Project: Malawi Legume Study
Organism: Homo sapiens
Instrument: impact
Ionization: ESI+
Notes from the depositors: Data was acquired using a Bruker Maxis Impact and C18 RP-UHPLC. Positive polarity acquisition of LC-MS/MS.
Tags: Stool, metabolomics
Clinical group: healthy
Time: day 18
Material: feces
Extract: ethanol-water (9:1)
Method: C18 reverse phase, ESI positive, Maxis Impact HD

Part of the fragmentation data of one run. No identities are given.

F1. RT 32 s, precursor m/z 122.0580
ProductMz    Intensity
122.0592     100
94.0734      5

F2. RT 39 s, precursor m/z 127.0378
ProductMz    Intensity
127.0395     100
84.9585      19
109.0257     5
113.0276     4
99.0466      4
102.9711     3

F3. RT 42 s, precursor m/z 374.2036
ProductMz    Intensity
374.2042     100
243.1128     86
132.0755     38
339.1729     27
340.1487     19
277.1200     18
139.0518     14
87.0542      13
294.1464     12
241.2024     11
301.9192     11
198.0857     11
358.6716     11
298.1320     11
243.1555     10
252.1543     10
152.0861     10
214.9945     10

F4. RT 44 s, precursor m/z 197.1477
ProductMz    Intensity
95.0597      100
112.0866     99
197.1485     31
178.1344     24
96.0628      10
85.0667      5
180.1110     4

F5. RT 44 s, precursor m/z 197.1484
ProductMz    Intensity
95.0598      100
112.0865     61
197.1487     41
178.1341     26
85.0630      8
179.1374     6
178.0979     5

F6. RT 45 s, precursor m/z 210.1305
ProductMz    Intensity
210.1327     100
163.0604     91
199.0704     91
95.0839      74
193.9359     72
193.9825     72
145.0479     61
186.9701     61
195.1398     59
203.9407     59
198.1129     54
179.0642     52
189.0376     50
149.0617     48
149.1094     46
153.0403     46
105.0185     39
167.9511     39

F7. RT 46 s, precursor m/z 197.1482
ProductMz    Intensity
112.0868     100
95.0599      92
197.1485     54
178.1344     23
96.0642      6
85.0625      5
113.0896     4

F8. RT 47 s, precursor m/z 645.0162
ProductMz    Intensity
645.0122     100
622.0226     81
197.0103     67
487.6681     56
335.9569     54
242.9907     52
454.9601     50
333.9534     46
302.9469     44
371.4508     44
337.1078     42
408.9974     42
481.1785     42
355.9769     40
456.0756     40
597.0183     40
498.9619     38
550.4904     38

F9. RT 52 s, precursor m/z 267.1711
ProductMz    Intensity
267.1746     100
137.0607     49
250.1486     41
179.0694     6
179.0328     5
99.0427      5
112.0855     5
138.0627     4
167.7912     4
201.0073     4
208.0155     4
123.0419     4
210.8987     4
216.1709     4
251.1493     4
113.0901     3
182.9228     3
198.9212     3

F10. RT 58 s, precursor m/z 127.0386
ProductMz    Intensity
127.0392     100
84.9595      34
98.8514      7
103.0323     6
102.9698     5
84.0431      4
82.0679      4

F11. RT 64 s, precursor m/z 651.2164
ProductMz    Intensity
337.1044     100
337.0561     11
622.0185     10
500.0389     9
377.0036     8
338.1050     8
417.0323     7
552.9861     7
617.9957     7
415.9167     6
358.2399     6
439.9736     6
452.4818     6
307.9597     6
318.8937     6
543.4441     6
383.9236     6
337.9964     5

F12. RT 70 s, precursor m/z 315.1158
ProductMz    Intensity
149.0611     100
150.0638     11
295.0608     11
287.1674     6
187.9746     6
268.8983     6
165.0547     5
238.0290     5
163.0577     5
200.9438     5
224.9680     5
121.0285     5
303.1833     4
169.0031     4
105.0321     4
267.1702     4

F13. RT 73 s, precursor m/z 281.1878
ProductMz    Intensity
281.1907     100
137.0620     17
122.0375     12
221.1135     11
177.1629     10
277.0172     10
239.9950     10
151.0757     9
99.0928      8
240.0419     8
161.1333     7
265.2578     7
227.8663     7
240.9342     7
112.1209     7
236.0252     7
86.0992      6
251.1803     6

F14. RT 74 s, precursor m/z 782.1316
ProductMz    Intensity
144.0819     100
161.1082     26
145.0884     24
622.0419     20
456.4659     12
632.7910     11
437.3402     10
644.0006     10
208.9647     8
162.1145     7
700.5075     7
272.9487     7
540.0405     7
618.4420     7
217.9835     6
529.1492     6
652.8773     6
440.3442     6

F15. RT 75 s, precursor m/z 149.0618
ProductMz    Intensity
149.0626     100
105.0345     26
122.0191     16
134.0079     10
121.0253     9
138.0082     7

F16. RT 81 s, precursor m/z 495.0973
ProductMz    Intensity
361.0571     100
245.0329     42
227.0235     25
362.0627     22
183.0349     7
208.9891     6
165.0258     6
246.0338     6
343.0567     6
384.0742     4
190.9987     4
224.9887     4
354.4084     4
361.9946     4

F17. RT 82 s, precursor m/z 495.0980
ProductMz    Intensity
361.0617     100
245.0348     21
227.0257     11
362.0640     9
201.0447     8
165.0226     6
363.0615     5
183.0354     5
209.0037     5
147.0087     4
246.0363     4
107.0537     4

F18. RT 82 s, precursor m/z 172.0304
ProductMz    Intensity
107.0496     100
120.9802     17
150.0143     13
108.0494     9
165.0252     8
131.9710     7
127.0015     7
162.0128     6
143.9935     6
109.9581     5

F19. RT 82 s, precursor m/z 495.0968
ProductMz    Intensity
361.0611     100
362.0623     26
245.0378     24
227.0224     8
343.0511     8
201.0384     6
384.0741     6
165.0253     5
246.0362     5
255.0143     5

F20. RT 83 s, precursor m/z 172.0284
ProductMz    Intensity
107.0486     100
150.0142     13
123.0461     11
147.0277     8
84.9575      8
147.9535     8
148.9909     7
88.9512      6
122.0197     5
166.0018     5

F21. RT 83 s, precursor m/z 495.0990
ProductMz    Intensity
361.0617     100
362.0655     27
227.0248     14
245.0326     14
343.0495     9
263.0461     5
209.0132     5
343.0878     5
245.0606     5
363.0594     5
493.3044     4
201.0400     4
233.0817     4
337.1060     4
355.9822     4
173.0107     4
365.0532     4
183.0411     4

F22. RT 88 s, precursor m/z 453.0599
ProductMz    Intensity
282.0315     100
453.0606     58
264.0202     34
300.0426     25
202.0200     24
256.0484     23
140.0683     18
238.0322     18
242.0334     16
283.0335     14
246.0100     13
254.0363     12
451.2267     11
358.1109     11
257.0442     10
273.0261     10
359.0511     10
334.0106     10

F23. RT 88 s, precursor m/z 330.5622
ProductMz    Intensity
162.0559     100
282.0311     44
149.0611     31
208.0623     29
190.0463     25
264.0172     21
300.0422     13
283.0330     13
163.0601     13
256.0505     10
236.0293     10
265.0185     10
246.0128     8
174.0192     7
191.0483     6
223.9893     5
238.0390     5
202.0195     5

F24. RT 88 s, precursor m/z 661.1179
ProductMz    Intensity
453.0598     100
282.0306     47
471.0773     27
264.0189     26
273.0270     21
238.0426     13
208.0641     13
300.0408     12
454.0646     11
162.0541     10
359.0471     9
246.0143     8
453.0105     8
267.0171     7
252.0282     7
190.0593     6
202.0176     6
283.0273     5

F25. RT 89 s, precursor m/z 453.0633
ProductMz    Intensity
282.0298     100
453.0579     81
264.0215     47
140.0689     27
162.0511     16
202.0222     14
283.0135     13
238.0407     13
306.0199     13
220.0291     12
254.0364     12
283.0370     11
256.0474     11
176.0352     9
246.0064     9
246.0407     9
273.0268     9
228.0593     9

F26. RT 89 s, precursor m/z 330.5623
ProductMz    Intensity
162.0557     100
282.0299     42
149.0594     40
264.0210     34
190.0501     29
208.0609     17
254.0366     12
300.0366     12
283.0382     12
210.0422     11
184.0103     11
228.0541     10
238.0414     9
256.0493     8
192.0316     8
267.0196     7
145.0538     7
193.0368     6

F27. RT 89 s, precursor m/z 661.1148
ProductMz    Intensity
453.0611     100
282.0293     91
471.0658     45
264.0179     40
273.0309     23
208.0617     20
454.0683     16
246.0072     15
283.0332     12
252.0279     12
162.0573     11
190.0529     11
300.0426     10
472.0766     8
256.0511     7
370.0533     7
255.0207     7
353.9526     6

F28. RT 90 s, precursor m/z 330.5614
ProductMz    Intensity
162.0549     100
282.0287     73
149.0598     64
208.0578     36
190.0473     20
228.0549     19
264.0252     18
283.0316     17
256.0586     17
300.0415     16
236.0399     14
238.0309     13
134.0612     12
174.0209     9
300.9876     9
239.0339     7
246.0102     7
299.9849     7

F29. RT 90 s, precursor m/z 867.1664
ProductMz    Intensity
453.0643     100
282.0272     46
471.0721     41
454.0644     31
660.1154     23
264.0165     22
472.0715     14
661.1298     14
300.0412     11
283.0323     9
190.0522     6
246.0138     6
455.0685     6
256.0518     5
612.8668     5
202.0208     5
401.4915     5
436.7004     5

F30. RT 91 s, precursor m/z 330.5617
ProductMz    Intensity
162.0556     100
282.0287     53
149.0600     36
208.0591     31
256.0503     17
190.0508     16
202.0168     12
236.0218     11
210.0436     11
254.0371     11
163.0577     10
300.0420     10
264.0197     10
209.0658     9
238.0403     9
162.0289     8
184.0087     8
283.0344     8
